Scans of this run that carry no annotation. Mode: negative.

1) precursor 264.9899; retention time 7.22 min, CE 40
68.994; 5 | 78.958; 4 | 79.956; 6 | 94.925; 4 | 96.959; 7 | 112.984; 12 | 115.919; 4 | 178.992; 14 | 196.868; 6 | 204.990; 4 | 216.989; 32 | 224.996; 7 | 244.983; 34 | 264.989; 100

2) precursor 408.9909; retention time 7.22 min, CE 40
78.958; 33 | 152.995; 20 | 218.879; 18 | 218.920; 39 | 224.811; 16 | 241.181; 44 | 272.996; 14 | 302.988; 22 | 304.984; 18 | 328.988; 15 | 340.983; 26 | 368.980; 30 | 388.988; 39 | 408.986; 100

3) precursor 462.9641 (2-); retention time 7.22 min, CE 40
78.958; 8 | 110.984; 7 | 167.010; 10 | 185.021; 2 | 295.264; 100

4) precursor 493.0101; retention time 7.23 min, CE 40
78.958; 18 | 152.995; 19 | 227.201; 24 | 252.989; 6 | 267.233; 21 | 295.227; 100 | 295.262; 5 | 296.231; 30 | 326.986; 5 | 344.941; 16 | 364.985; 8 | 412.984; 8 | 452.988; 7 | 472.996; 10

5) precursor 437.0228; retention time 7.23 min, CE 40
78.958; 10 | 80.964; 3 | 110.984; 9 | 155.107; 4 | 157.085; 3 | 167.010; 9 | 185.021; 4 | 251.201; 11 | 267.196; 3 | 267.233; 2 | 268.200; 5 | 268.236; 11 | 269.212; 100 | 416.987; 2

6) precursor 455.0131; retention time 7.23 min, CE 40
78.958; 35 | 112.984; 95 | 227.202; 81 | 240.989; 39 | 250.964; 36 | 287.223; 76 | 290.987; 74 | 326.988; 80 | 330.995; 40 | 346.867; 32 | 388.250; 34 | 394.988; 60 | 414.986; 85 | 434.998; 100

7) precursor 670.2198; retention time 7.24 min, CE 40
55.022; 12 | 78.958; 37 | 89.053; 13 | 112.985; 36 | 181.865; 13 | 196.038; 16 | 219.994; 66 | 251.202; 14 | 269.212; 100 | 466.257; 85 | 534.244; 19 | 611.313; 16

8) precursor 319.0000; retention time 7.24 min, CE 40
112.984; 75 | 114.988; 55 | 116.995; 17 | 136.893; 21 | 166.993; 17 | 202.992; 15 | 214.993; 19 | 218.089; 100 | 218.115; 36 | 228.989; 15 | 258.998; 15 | 278.981; 73 | 290.986; 20 | 298.991; 56

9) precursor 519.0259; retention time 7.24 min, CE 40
78.958; 44 | 110.974; 20 | 134.046; 100 | 218.098; 36 | 248.097; 21 | 283.229; 22 | 283.264; 18 | 314.985; 22 | 328.985; 14 | 350.988; 13 | 358.989; 12 | 398.991; 13 | 458.980; 14 | 478.985; 15

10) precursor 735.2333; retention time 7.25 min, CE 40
78.958; 18 | 112.984; 48 | 167.009; 16 | 174.954; 9 | 200.184; 7 | 218.112; 72 | 218.138; 18 | 295.264; 100 | 463.283; 33 | 493.797; 9 | 526.219; 10 | 531.271; 36

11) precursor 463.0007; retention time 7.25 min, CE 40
78.958; 10 | 110.984; 7 | 167.010; 11 | 218.220; 2 | 295.264; 100

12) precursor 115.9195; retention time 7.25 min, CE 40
99.925; 36 | 100.925; 1 | 115.920; 100

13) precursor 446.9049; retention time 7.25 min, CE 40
118.965; 4 | 146.960; 49 | 174.955; 100 | 175.958; 2 | 242.943; 44 | 252.989; 2 | 290.984; 3 | 298.989; 5 | 310.930; 6 | 338.989; 2 | 340.984; 4 | 406.985; 3 | 426.989; 6

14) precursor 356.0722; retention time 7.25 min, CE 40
175.112; 10 | 219.772; 9 | 220.098; 3 | 276.989; 2 | 288.085; 100 | 289.086; 6 | 316.983; 2 | 336.991; 3 | 356.071; 12

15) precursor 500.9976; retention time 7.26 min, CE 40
112.964; 24 | 170.843; 28 | 218.184; 70 | 218.230; 36 | 224.819; 33 | 296.888; 24 | 314.991; 23 | 337.011; 32 | 370.049; 24 | 400.985; 29 | 440.979; 40 | 460.978; 31 | 480.993; 40 | 501.003; 100

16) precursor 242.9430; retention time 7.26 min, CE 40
118.965; 19 | 146.960; 78 | 160.976; 4 | 174.955; 100 | 220.116; 2

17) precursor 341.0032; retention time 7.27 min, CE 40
96.959; 77 | 98.955; 28 | 164.997; 14 | 216.989; 57 | 218.762; 31 | 218.787; 100 | 236.995; 43 | 252.989; 36 | 254.986; 37 | 257.006; 17 | 290.987; 33 | 300.991; 51 | 320.994; 51 | 327.834; 16

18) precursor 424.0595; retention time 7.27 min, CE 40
78.958; 17 | 147.116; 5 | 152.995; 20 | 175.112; 9 | 196.038; 7 | 205.063; 6 | 219.103; 41 | 227.201; 47 | 241.859; 6 | 255.231; 10 | 256.234; 8 | 288.085; 100 | 356.071; 44 | 364.982; 7

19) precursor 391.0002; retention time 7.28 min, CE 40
113.077; 21 | 146.959; 23 | 174.955; 22 | 175.116; 22 | 201.169; 23 | 216.990; 33 | 266.987; 52 | 302.986; 61 | 304.980; 25 | 330.981; 84 | 340.989; 22 | 350.987; 100 | 370.987; 65 | 381.895; 22

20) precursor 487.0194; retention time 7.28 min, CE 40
78.958; 13 | 83.963; 12 | 118.010; 12 | 152.995; 13 | 217.989; 100 | 218.016; 39 | 302.988; 25 | 322.991; 16 | 342.998; 13 | 376.982; 19 | 419.050; 16 | 426.989; 25 | 446.993; 19 | 466.993; 29

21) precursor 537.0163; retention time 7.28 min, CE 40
78.957; 52 | 112.984; 67 | 217.985; 100 | 218.022; 35 | 271.228; 54 | 352.983; 68 | 392.170; 28 | 392.997; 36 | 413.001; 35 | 416.986; 31 | 456.985; 34 | 468.276; 67 | 496.993; 41

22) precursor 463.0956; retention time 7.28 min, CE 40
78.958; 11 | 110.984; 8 | 167.010; 11 | 185.021; 2 | 218.161; 2 | 295.264; 100

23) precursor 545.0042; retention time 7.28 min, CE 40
71.025; 7 | 91.926; 7 | 172.091; 8 | 217.940; 100 | 276.987; 9 | 338.990; 8 | 340.993; 10 | 420.989; 11 | 464.987; 9 | 483.343; 8 | 525.003; 15 | 545.007; 27

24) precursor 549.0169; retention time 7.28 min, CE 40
61.987; 35 | 92.994; 37 | 217.913; 85 | 217.951; 100 | 224.801; 59 | 227.202; 47 | 253.216; 51 | 299.162; 66 | 314.985; 38 | 364.982; 58 | 448.992; 36 | 481.267; 70 | 488.988; 59 | 528.995; 56

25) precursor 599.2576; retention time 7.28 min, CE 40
78.958; 12 | 110.984; 8 | 112.984; 6 | 167.010; 14 | 185.020; 3 | 295.264; 100 | 296.268; 5 | 463.282; 52 | 464.286; 3 | 531.270; 22 | 579.001; 2

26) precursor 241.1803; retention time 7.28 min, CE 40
93.033; 5 | 104.952; 59 | 110.975; 29 | 154.991; 24 | 157.007; 5 | 196.983; 6 | 197.097; 18 | 197.191; 8 | 198.067; 7 | 200.996; 8 | 218.192; 44 | 220.983; 21 | 221.005; 9 | 241.180; 100

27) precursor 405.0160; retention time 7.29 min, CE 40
172.886; 29 | 200.880; 100 | 219.277; 33 | 240.990; 56 | 260.996; 43 | 268.869; 42 | 281.002; 23 | 316.987; 23 | 324.991; 32 | 344.995; 49 | 347.086; 21 | 358.716; 28 | 364.986; 49 | 384.992; 86

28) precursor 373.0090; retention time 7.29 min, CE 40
146.960; 65 | 174.956; 68 | 211.795; 19 | 217.898; 88 | 217.925; 100 | 228.990; 54 | 248.996; 48 | 264.988; 45 | 266.986; 30 | 302.986; 29 | 304.914; 50 | 312.989; 21 | 332.987; 32 | 352.989; 70

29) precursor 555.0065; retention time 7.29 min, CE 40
78.958; 49 | 108.990; 43 | 129.926; 46 | 152.995; 59 | 227.200; 100 | 267.232; 99 | 292.020; 45 | 316.982; 46 | 390.979; 78 | 406.905; 60 | 437.961; 48 | 443.201; 47 | 514.985; 56 | 535.015; 49

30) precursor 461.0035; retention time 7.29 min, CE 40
219.045; 100 | 293.214; 15 | 301.755; 16 | 314.985; 20 | 352.982; 22 | 380.980; 19 | 400.987; 32 | 420.991; 27 | 440.993; 30

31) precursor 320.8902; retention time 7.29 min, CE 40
116.927; 100 | 174.954; 7 | 184.915; 14 | 185.001; 7 | 206.897; 11 | 216.988; 13 | 219.944; 13 | 240.988; 14 | 252.989; 22 | 254.985; 10 | 260.996; 13 | 272.997; 8 | 280.983; 7 | 300.991; 22

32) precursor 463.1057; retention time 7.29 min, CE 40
78.958; 9 | 110.984; 8 | 167.010; 11 | 185.021; 2 | 295.264; 100

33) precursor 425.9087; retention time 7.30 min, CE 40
78.958; 15 | 112.984; 25 | 152.995; 16 | 218.068; 19 | 218.094; 100 | 221.946; 31

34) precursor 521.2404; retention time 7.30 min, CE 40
78.958; 3 | 112.984; 100 | 167.010; 4 | 180.972; 13 | 248.960; 45 | 295.264; 26 | 316.947; 14 | 440.982; 2 | 463.283; 10 | 501.002; 2 | 521.242; 11

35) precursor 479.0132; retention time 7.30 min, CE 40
78.958; 21 | 97.065; 13 | 103.864; 6 | 140.011; 6 | 196.038; 16 | 206.897; 34 | 214.048; 7 | 274.885; 15 | 281.212; 100 | 282.215; 25 | 342.872; 9 | 418.984; 17 | 438.987; 11 | 459.000; 10

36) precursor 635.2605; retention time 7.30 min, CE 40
63.027; 6 | 78.958; 100 | 151.095; 7 | 152.995; 62 | 158.977; 17 | 171.005; 36 | 219.217; 28 | 219.244; 26 | 333.100; 8 | 407.220; 15 | 527.577; 7 | 635.257; 34

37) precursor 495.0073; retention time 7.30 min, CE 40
78.958; 19 | 112.985; 22 | 152.995; 15 | 218.230; 18 | 222.961; 13 | 224.818; 9 | 267.233; 46 | 279.233; 10 | 290.948; 17 | 290.987; 10 | 297.243; 100 | 298.246; 33 | 414.987; 10 | 474.995; 9

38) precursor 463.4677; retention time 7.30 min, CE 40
78.958; 10 | 110.984; 8 | 167.010; 10 | 185.021; 3 | 295.264; 100 | 296.267; 5

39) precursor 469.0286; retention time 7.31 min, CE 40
78.958; 22 | 112.984; 18 | 121.075; 6 | 123.927; 6 | 196.037; 8 | 264.989; 9 | 271.227; 100 | 272.231; 18 | 290.986; 7 | 305.001; 6 | 368.996; 8 | 388.987; 11 | 428.983; 10 | 448.998; 8

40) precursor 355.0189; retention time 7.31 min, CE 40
183.011; 19 | 190.991; 20 | 210.997; 19 | 228.989; 23 | 231.006; 30 | 240.988; 20 | 246.998; 20 | 266.987; 30 | 274.994; 20 | 287.083; 17 | 287.223; 30 | 288.085; 100 | 314.983; 75 | 334.993; 52

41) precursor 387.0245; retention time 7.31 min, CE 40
112.984; 92 | 114.988; 52 | 136.893; 40 | 182.898; 31 | 219.124; 53 | 219.162; 34 | 222.997; 37 | 224.802; 36 | 240.989; 38 | 290.986; 27 | 316.980; 41 | 326.988; 93 | 346.994; 74 | 366.988; 100

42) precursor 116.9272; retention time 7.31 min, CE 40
99.925; 18 | 100.925; 2 | 116.928; 100

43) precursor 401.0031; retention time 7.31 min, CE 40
112.984; 54 | 153.040; 24 | 220.169; 100 | 256.982; 22 | 264.990; 31 | 290.987; 25 | 292.982; 23 | 296.999; 23 | 300.992; 22 | 320.991; 25 | 340.985; 75 | 352.983; 21 | 360.987; 49 | 380.984; 46

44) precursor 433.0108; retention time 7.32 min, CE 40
160.975; 11 | 240.990; 14 | 268.943; 30 | 284.018; 10 | 284.973; 100 | 302.986; 11 | 352.983; 18 | 364.986; 11 | 366.979; 10 | 372.991; 13 | 386.329; 16 | 392.986; 20 | 412.993; 21 | 433.005; 75

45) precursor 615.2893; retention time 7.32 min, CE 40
78.958; 99 | 96.968; 7 | 110.984; 5 | 120.968; 16 | 136.932; 8 | 164.926; 10 | 167.010; 17 | 206.898; 8 | 210.017; 100 | 296.969; 10 | 307.865; 5 | 425.222; 8 | 547.238; 19 | 615.291; 49

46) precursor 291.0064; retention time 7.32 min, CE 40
112.984; 40 | 116.995; 18 | 154.973; 17 | 166.992; 39 | 186.998; 44 | 202.992; 28 | 204.989; 48 | 207.005; 40 | 219.039; 100 | 222.999; 20 | 230.986; 24 | 240.990; 25 | 250.994; 33 | 270.978; 28

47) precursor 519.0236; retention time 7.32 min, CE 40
78.958; 47 | 110.975; 15 | 134.046; 100 | 178.963; 13 | 218.051; 16 | 218.091; 37 | 224.804; 18 | 224.827; 18 | 248.097; 14 | 283.228; 31 | 283.265; 13 | 314.984; 30 | 418.988; 17 | 438.995; 15

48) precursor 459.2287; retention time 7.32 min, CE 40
78.958; 22 | 120.840; 26 | 208.144; 26 | 212.871; 23 | 220.267; 100 | 338.985; 24 | 350.990; 28 | 352.984; 28 | 366.985; 23 | 398.998; 37 | 438.992; 39 | 459.231; 76

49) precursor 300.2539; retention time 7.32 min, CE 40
78.958; 26 | 99.925; 5 | 116.927; 7 | 136.931; 14 | 146.960; 7 | 164.927; 42 | 171.138; 5 | 187.941; 15 | 231.932; 11 | 233.155; 6 | 240.989; 17 | 252.989; 8 | 280.982; 5 | 300.254; 100

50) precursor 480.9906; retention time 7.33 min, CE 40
78.958; 32 | 152.995; 37 | 252.991; 23 | 253.217; 100 | 272.994; 20 | 276.991; 21 | 283.227; 90 | 284.232; 26 | 285.245; 23 | 400.984; 29 | 420.993; 21 | 440.988; 30 | 461.003; 25 | 480.992; 88

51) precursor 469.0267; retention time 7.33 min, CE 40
58.912; 13 | 78.958; 25 | 112.984; 38 | 152.046; 16 | 264.990; 26 | 271.228; 100 | 272.233; 26 | 284.997; 20 | 300.992; 16 | 318.995; 14 | 344.979; 20 | 408.991; 23 | 428.986; 21 | 448.992; 30

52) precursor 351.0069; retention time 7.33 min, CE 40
70.888; 20 | 96.959; 29 | 147.079; 24 | 178.992; 26 | 198.998; 27 | 206.985; 26 | 216.988; 25 | 226.994; 22 | 246.998; 21 | 290.985; 100 | 302.986; 25 | 310.994; 46 | 330.986; 45

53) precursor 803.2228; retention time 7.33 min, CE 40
112.984; 55 | 218.972; 100 | 295.264; 100 | 352.040; 14 | 463.288; 25 | 531.272; 35

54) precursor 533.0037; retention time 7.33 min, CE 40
78.958; 21 | 110.984; 12 | 167.010; 12 | 192.928; 5 | 218.015; 10 | 267.232; 5 | 295.264; 43 | 296.267; 100 | 296.305; 5 | 297.271; 18 | 463.285; 5 | 464.286; 65 | 465.287; 27 | 533.000; 5

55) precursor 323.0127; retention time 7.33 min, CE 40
135.044; 43 | 174.954; 28 | 178.992; 52 | 198.998; 49 | 214.992; 33 | 216.987; 30 | 219.004; 27 | 234.997; 25 | 239.013; 23 | 254.986; 35 | 255.196; 47 | 262.994; 37 | 282.979; 55 | 302.987; 100

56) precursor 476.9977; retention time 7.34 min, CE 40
57.063; 14 | 58.056; 16 | 218.857; 100 | 218.883; 37 | 302.989; 18 | 396.994; 31 | 416.975; 17 | 456.995; 26

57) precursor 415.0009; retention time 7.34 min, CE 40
62.066; 25 | 115.920; 100 | 116.920; 33 | 116.928; 32 | 150.952; 27 | 160.876; 25 | 240.988; 28 | 247.865; 27 | 250.993; 24 | 326.987; 43 | 328.983; 45 | 334.994; 26 | 374.990; 52 | 394.978; 30

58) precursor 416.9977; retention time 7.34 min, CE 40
59.901; 12 | 219.060; 100 | 228.989; 19 | 278.984; 14 | 290.986; 23 | 303.883; 12 | 323.934; 16 | 336.992; 23 | 356.992; 11 | 376.992; 38 | 396.995; 40

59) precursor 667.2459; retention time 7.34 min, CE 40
78.958; 12 | 110.984; 10 | 112.984; 22 | 167.011; 16 | 218.149; 5 | 218.174; 26 | 295.264; 100 | 296.269; 6 | 338.990; 3 | 363.252; 4 | 463.283; 55 | 531.268; 30 | 551.727; 3 | 599.917; 3

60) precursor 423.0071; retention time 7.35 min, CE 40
78.958; 54 | 152.995; 80 | 218.990; 72 | 219.016; 17 | 253.217; 15 | 254.219; 69 | 255.233; 100 | 278.986; 21 | 298.992; 18 | 314.982; 14 | 342.978; 11 | 362.987; 15 | 382.991; 19 | 402.987; 23

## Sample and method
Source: Edwardsiella tarda
Acquired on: Agilent 6470A
Preparation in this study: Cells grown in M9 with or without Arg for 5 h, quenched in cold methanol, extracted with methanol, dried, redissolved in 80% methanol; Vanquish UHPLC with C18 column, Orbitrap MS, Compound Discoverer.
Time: 5 h
Treatment: control (no arginine)
Medium: M9 minimal medium
Strain: ATCC 15947
Material: Bacterial cells
Study: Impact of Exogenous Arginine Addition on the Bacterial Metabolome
